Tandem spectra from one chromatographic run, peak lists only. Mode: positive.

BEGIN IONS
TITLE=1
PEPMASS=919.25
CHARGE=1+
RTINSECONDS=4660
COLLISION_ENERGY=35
287.01 100
288.12 26
END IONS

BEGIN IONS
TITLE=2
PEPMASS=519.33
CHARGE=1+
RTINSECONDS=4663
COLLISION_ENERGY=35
501.41 100
184.03 30
500.48 12
184.97 8
END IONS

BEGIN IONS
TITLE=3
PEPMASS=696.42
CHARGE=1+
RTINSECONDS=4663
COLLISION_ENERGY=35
355.22 100
677.82 44
679.11 41
516.70 38
664.60 38
263.02 34
660.23 29
678.50 23
633.62 18
499.31 17
END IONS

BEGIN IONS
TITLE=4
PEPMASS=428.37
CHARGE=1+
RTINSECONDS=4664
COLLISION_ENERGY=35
309.32 100
END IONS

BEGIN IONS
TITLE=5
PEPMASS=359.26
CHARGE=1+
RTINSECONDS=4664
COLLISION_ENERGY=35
341.20 100
278.08 24
300.17 24
251.16 8
350.20 7
342.25 6
323.22 5
271.13 4
269.09 4
257.55 4
END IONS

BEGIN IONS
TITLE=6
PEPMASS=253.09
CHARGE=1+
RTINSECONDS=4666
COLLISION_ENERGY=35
235.99 100
206.05 60
218.10 25
150.91 16
151.93 15
188.03 7
176.10 7
145.86 6
226.09 5
208.11 5
END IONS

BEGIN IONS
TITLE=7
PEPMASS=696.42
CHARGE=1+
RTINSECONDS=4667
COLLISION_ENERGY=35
678.25 100
677.36 69
337.00 55
516.49 49
517.10 39
656.07 38
263.03 35
679.10 32
355.30 31
610.05 28
END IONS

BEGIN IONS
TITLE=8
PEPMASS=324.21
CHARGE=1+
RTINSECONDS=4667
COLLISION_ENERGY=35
268.16 100
212.01 4
END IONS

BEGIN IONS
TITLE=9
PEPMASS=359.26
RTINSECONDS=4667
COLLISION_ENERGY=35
341.24 100
300.22 29
251.11 18
278.19 18
342.39 13
323.24 9
265.22 5
350.21 5
327.33 5
220.15 4
END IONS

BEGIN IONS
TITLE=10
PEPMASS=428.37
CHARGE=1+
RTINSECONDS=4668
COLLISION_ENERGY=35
309.29 100
410.33 4
END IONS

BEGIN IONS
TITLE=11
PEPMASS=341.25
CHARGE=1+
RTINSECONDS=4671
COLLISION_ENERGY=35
325.20 100
307.29 4
END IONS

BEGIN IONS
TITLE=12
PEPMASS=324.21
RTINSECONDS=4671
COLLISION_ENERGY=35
268.11 100
END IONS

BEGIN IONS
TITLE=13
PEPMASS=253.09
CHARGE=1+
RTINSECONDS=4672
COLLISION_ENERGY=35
236.00 100
206.02 58
217.96 23
150.91 13
151.84 9
146.05 9
226.10 6
187.90 6
176.03 6
239.12 5
END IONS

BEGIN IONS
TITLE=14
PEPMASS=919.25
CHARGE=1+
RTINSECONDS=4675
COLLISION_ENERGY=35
287.13 100
END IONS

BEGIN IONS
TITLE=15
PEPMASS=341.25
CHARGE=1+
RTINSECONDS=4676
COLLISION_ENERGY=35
325.30 100
324.70 8
307.23 3
END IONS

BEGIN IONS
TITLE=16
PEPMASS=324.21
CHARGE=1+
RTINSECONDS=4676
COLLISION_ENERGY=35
268.13 100
211.99 3
END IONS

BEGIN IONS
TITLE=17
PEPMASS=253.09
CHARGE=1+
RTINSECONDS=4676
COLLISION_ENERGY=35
235.95 100
205.93 62
218.02 28
151.99 15
150.74 14
176.09 7
226.10 6
208.04 6
146.07 4
239.13 4
END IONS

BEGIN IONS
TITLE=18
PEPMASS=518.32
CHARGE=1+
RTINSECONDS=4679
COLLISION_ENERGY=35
500.36 100
183.97 33
END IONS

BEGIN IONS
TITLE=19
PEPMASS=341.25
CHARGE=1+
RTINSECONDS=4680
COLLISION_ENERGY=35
325.21 100
307.21 4
END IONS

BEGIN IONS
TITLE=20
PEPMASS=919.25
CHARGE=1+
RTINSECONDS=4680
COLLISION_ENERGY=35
287.02 100
END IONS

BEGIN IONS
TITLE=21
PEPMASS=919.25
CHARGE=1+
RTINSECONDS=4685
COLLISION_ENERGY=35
287.02 100
END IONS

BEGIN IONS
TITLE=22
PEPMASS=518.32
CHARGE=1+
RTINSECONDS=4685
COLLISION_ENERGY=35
500.32 100
184.00 25
END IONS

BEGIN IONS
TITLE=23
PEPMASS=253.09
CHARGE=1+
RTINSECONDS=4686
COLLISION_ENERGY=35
235.95 100
205.94 62
218.00 30
151.95 11
150.96 8
176.07 7
188.02 6
253.10 5
194.10 5
145.99 4
END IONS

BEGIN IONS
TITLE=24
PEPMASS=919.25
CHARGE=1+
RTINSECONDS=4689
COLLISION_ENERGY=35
287.04 100
288.10 31
END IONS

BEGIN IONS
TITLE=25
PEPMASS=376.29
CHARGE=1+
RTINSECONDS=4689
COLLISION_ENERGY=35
358.27 100
340.75 58
359.07 47
341.36 33
250.30 20
278.07 19
144.15 17
252.67 13
329.98 13
331.29 13
END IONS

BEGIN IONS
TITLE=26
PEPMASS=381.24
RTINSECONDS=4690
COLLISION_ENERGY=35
363.22 100
364.16 4
335.08 4
321.02 3
308.34 3
END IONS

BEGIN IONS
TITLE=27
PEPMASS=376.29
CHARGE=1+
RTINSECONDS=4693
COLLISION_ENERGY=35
358.28 100
341.17 64
359.14 49
143.96 33
334.98 27
347.86 27
345.02 22
317.05 18
285.99 17
279.18 17
END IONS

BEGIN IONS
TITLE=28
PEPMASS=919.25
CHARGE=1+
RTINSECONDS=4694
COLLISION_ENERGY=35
287.00 100
288.08 31
END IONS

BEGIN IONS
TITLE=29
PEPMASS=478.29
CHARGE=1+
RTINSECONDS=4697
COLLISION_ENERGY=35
337.24 100
460.06 5
END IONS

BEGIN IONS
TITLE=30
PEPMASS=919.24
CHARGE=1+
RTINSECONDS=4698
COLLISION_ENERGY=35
287.03 100
288.09 31
END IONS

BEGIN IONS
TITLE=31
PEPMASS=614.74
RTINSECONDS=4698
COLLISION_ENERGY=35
557.62 100
596.65 90
560.02 38
554.10 35
560.91 34
431.34 30
284.11 29
568.09 28
523.87 27
485.33 27
END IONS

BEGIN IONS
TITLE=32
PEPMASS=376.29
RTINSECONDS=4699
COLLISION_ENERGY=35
358.18 100
341.02 49
359.17 45
143.93 34
308.10 18
287.08 13
255.10 12
285.02 10
197.27 9
360.07 9
END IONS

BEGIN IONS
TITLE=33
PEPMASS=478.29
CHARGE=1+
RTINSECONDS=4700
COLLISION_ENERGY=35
337.22 100
460.21 4
END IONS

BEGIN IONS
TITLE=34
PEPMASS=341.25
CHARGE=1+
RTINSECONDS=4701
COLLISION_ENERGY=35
325.21 100
307.25 3
END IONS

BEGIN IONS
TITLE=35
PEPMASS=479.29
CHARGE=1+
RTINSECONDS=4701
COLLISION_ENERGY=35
338.28 100
337.46 20
461.21 7
END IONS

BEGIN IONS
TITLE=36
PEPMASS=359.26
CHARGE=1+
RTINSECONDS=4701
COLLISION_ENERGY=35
341.21 100
251.26 11
342.29 7
323.37 6
264.96 5
269.00 4
331.19 4
233.29 4
247.11 4
END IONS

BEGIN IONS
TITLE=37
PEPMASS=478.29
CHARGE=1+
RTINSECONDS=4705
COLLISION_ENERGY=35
337.22 100
460.15 4
END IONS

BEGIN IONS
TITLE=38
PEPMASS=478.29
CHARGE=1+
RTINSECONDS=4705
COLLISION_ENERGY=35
338.29 100
337.39 36
461.20 5
END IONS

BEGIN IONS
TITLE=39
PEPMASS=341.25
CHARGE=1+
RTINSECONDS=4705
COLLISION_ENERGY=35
325.22 100
307.21 4
END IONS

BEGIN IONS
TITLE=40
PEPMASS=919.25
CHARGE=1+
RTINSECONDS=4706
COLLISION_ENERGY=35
287.00 100
END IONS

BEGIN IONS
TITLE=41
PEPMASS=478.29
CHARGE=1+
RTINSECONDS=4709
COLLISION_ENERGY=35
338.27 100
337.27 31
461.20 5
END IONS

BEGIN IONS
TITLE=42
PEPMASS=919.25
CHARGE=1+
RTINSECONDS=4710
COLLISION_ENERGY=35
287.02 100
END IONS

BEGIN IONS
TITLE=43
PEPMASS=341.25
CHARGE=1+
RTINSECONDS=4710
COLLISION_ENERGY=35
325.21 100
307.29 3
END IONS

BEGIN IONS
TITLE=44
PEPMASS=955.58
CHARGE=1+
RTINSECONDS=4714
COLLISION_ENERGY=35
478.14 100
337.28 59
812.45 17
602.39 6
656.41 5
817.33 5
777.00 4
921.38 4
818.29 4
811.28 4
END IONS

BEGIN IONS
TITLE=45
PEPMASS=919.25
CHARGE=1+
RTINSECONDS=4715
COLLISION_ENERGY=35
287.02 100
END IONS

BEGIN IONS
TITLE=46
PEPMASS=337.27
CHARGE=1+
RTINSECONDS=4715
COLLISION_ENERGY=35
263.20 100
245.23 66
319.19 66
161.06 62
146.93 51
175.13 51
149.03 50
121.01 47
163.07 45
135.02 44
END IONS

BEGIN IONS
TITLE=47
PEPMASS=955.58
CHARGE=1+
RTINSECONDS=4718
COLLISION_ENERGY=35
337.15 100
478.05 81
897.28 26
817.14 22
629.44 15
913.04 15
607.39 15
729.41 10
478.73 9
793.59 8
END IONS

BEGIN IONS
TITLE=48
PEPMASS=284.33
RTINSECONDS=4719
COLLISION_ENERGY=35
284.41 100
266.12 19
248.31 5
238.04 4
267.26 4
224.33 3
275.24 3
84.94 3
256.22 3
210.05 3
END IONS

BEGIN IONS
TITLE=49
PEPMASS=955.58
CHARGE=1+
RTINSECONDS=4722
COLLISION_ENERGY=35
337.28 100
565.56 61
818.77 33
553.18 29
817.15 21
478.03 20
562.37 13
910.91 12
694.34 11
936.40 10
END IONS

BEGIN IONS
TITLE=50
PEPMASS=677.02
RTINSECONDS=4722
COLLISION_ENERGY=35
589.13 100
613.39 97
658.35 83
667.79 62
255.05 60
351.24 52
385.44 50
659.20 47
270.37 46
342.31 43
END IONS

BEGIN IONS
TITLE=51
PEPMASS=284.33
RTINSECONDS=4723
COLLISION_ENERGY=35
284.36 100
266.05 33
267.18 10
255.95 5
238.20 5
223.02 4
242.24 4
171.80 3
84.83 3
139.91 3
END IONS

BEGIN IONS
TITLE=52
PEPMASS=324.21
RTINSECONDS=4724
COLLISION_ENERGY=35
268.12 100
END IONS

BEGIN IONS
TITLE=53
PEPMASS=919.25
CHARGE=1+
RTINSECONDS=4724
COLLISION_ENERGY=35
287.02 100
288.12 25
END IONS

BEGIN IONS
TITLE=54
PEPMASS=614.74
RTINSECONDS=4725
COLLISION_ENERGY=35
597.44 100
582.59 96
596.35 73
554.62 63
555.26 43
533.01 42
586.94 38
483.17 35
527.38 35
551.44 33
END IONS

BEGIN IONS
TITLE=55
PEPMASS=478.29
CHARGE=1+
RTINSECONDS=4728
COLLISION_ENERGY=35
337.25 100
460.23 4
END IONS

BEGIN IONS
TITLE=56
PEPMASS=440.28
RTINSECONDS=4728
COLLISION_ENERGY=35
422.15 100
299.34 55
423.28 5
END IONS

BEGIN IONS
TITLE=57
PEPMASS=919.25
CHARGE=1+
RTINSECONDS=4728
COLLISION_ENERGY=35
287.01 100
288.03 27
END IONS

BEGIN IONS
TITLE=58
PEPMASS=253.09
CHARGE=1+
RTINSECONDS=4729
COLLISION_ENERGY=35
236.00 100
206.08 56
217.99 19
152.03 10
150.99 10
208.08 6
188.00 5
121.90 5
146.00 4
194.05 4
END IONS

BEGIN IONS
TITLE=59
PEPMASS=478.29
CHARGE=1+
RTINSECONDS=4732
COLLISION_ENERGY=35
337.23 100
460.17 4
END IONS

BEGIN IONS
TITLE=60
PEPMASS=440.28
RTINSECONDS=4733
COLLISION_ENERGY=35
422.16 100
299.30 79
END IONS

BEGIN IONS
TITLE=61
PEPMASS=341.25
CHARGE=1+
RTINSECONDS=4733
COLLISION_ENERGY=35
325.19 100
307.16 4
END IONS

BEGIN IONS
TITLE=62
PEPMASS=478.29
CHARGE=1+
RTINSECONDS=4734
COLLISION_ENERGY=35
338.27 100
337.38 13
461.21 9
END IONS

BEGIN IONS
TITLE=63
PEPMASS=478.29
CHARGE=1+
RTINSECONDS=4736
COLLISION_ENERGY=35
337.22 100
460.16 5
END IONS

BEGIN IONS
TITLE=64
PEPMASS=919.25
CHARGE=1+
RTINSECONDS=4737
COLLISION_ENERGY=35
287.12 100
END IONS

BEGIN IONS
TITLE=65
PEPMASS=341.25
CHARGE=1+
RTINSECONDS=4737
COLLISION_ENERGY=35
325.21 100
307.13 4
END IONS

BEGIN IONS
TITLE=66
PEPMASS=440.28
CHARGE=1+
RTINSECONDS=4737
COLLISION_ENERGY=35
422.20 100
299.32 81
379.09 10
END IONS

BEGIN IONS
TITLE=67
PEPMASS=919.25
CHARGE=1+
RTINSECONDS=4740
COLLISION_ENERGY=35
287.07 100
END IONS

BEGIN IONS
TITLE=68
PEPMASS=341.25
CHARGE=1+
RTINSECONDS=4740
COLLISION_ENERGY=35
325.19 100
307.27 3
END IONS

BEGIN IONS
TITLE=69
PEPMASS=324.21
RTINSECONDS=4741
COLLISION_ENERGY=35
268.13 100
END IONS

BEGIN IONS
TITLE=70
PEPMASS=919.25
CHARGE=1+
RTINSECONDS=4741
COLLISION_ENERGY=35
287.00 100
288.18 22
END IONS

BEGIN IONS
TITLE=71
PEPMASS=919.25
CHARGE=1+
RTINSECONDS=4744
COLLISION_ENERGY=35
287.00 100
END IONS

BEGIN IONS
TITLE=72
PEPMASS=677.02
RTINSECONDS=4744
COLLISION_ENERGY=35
659.19 100
657.82 91
613.42 84
591.40 57
364.25 53
667.88 46
622.59 44
239.44 42
644.12 39
515.13 38
END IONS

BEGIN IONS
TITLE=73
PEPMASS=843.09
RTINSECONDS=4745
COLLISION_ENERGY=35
824.54 100
825.38 81
635.21 81
762.68 66
478.81 49
695.40 49
385.31 38
613.57 29
576.54 29
713.54 29
END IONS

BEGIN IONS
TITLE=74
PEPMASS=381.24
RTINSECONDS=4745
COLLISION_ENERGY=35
363.18 100
364.40 6
308.39 4
END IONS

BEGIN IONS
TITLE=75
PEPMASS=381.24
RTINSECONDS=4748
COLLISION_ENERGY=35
363.21 100
308.38 8
364.32 7
322.99 4
339.87 3
END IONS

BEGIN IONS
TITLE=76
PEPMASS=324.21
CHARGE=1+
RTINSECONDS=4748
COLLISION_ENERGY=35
268.12 100
211.98 4
END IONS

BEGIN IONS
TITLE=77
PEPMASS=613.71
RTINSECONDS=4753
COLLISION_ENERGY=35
595.07 100
596.13 42
529.47 38
555.31 35
553.58 34
559.68 33
578.49 30
423.35 29
613.79 29
337.10 28
END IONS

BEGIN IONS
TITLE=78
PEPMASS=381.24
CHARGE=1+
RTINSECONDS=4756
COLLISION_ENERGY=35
363.18 100
308.27 6
364.37 5
321.19 4
323.19 4
END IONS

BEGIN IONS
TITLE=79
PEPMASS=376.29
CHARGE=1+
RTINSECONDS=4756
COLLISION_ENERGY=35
358.11 100
359.08 96
341.12 93
327.17 20
332.37 14
305.19 14
340.01 13
308.28 13
313.11 12
344.99 11
END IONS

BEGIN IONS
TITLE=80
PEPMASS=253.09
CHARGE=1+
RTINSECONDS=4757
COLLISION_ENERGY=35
235.99 100
206.06 62
218.07 24
151.99 11
151.00 10
175.97 7
226.06 6
188.02 5
145.99 4
162.02 4
END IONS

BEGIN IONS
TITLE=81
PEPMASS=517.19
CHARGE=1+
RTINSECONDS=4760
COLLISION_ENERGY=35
323.16 100
291.13 35
255.14 8
160.90 6
259.12 4
295.20 3
499.40 3
481.25 3
END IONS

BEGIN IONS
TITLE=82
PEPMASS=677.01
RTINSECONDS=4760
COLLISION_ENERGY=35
539.19 100
515.38 26
323.13 18
538.45 10
345.22 8
547.55 6
291.22 5
483.05 4
658.69 4
236.94 3
END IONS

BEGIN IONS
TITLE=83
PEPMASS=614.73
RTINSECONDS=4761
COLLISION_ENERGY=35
597.19 100
555.24 54
580.59 38
552.14 37
467.55 37
544.91 34
407.20 30
567.86 29
489.13 27
308.72 27
END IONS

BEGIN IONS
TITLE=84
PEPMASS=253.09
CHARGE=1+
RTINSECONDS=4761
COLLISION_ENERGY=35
235.98 100
206.00 66
217.99 27
150.99 14
151.99 11
226.12 8
176.03 8
208.10 7
187.93 5
145.95 5
END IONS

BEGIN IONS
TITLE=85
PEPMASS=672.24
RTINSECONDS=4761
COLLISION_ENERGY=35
653.65 100
323.18 98
654.74 84
513.66 63
516.73 52
373.23 40
541.36 40
420.49 38
303.87 38
291.12 38
END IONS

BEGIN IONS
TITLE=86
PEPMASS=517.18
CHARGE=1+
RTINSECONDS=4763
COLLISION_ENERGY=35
323.12 100
291.04 54
499.30 14
498.19 9
160.98 6
329.07 5
309.22 5
285.10 4
459.44 4
177.13 3
END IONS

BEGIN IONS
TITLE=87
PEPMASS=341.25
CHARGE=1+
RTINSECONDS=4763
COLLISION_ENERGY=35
325.23 100
307.20 4
END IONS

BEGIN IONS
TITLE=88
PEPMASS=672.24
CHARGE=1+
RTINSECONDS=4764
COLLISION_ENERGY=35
653.69 100
389.46 69
323.19 58
655.67 56
516.75 55
423.35 45
421.10 38
273.11 35
564.69 33
263.49 32
END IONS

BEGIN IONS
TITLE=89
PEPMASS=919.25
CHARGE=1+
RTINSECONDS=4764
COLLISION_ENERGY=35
287.03 100
288.06 25
END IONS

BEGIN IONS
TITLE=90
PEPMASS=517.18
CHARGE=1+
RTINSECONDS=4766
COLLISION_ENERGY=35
323.07 100
291.16 39
498.49 7
427.14 5
160.96 4
499.39 4
365.28 4
476.38 4
480.97 3
END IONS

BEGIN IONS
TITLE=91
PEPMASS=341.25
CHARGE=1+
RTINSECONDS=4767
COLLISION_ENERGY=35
325.19 100
307.19 4
END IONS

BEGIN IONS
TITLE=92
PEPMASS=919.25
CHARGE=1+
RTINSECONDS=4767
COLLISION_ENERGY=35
287.05 100
END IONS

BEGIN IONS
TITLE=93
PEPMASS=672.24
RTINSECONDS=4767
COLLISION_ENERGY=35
653.50 100
655.46 70
516.74 66
499.28 62
323.02 59
636.30 57
427.30 28
342.24 27
468.41 25
428.94 24
END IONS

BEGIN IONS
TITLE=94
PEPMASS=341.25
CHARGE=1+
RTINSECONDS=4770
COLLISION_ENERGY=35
325.21 100
307.29 3
END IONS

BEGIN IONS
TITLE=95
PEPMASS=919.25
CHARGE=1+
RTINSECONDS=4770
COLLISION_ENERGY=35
287.05 100
END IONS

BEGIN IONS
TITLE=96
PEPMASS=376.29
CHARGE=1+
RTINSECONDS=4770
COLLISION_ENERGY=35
341.22 100
359.03 84
358.19 57
327.31 31
334.45 19
330.06 18
308.43 15
272.58 15
289.01 14
344.97 13
END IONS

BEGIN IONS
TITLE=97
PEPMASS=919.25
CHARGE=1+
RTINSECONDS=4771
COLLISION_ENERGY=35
287.06 100
288.05 34
END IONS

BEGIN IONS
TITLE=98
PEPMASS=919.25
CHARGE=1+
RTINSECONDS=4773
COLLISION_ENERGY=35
287.10 100
END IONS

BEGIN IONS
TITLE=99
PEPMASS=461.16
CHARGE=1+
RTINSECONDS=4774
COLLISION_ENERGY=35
323.21 100
291.10 19
398.25 8
429.21 7
443.30 6
160.95 5
399.42 3
369.26 3
269.35 3
END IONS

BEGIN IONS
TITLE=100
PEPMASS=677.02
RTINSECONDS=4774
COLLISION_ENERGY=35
538.98 100
482.84 75
345.14 15
323.19 14
515.52 10
633.18 10
290.96 7
521.19 5
641.12 5
658.08 4
END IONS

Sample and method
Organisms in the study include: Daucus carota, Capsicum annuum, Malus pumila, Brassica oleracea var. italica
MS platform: LTQ-FT (Thermo Fisher Scientific)
Sample: organism: Daucus carota; tissue: root; isolate: KDRI2022_SE62_KP004
Study: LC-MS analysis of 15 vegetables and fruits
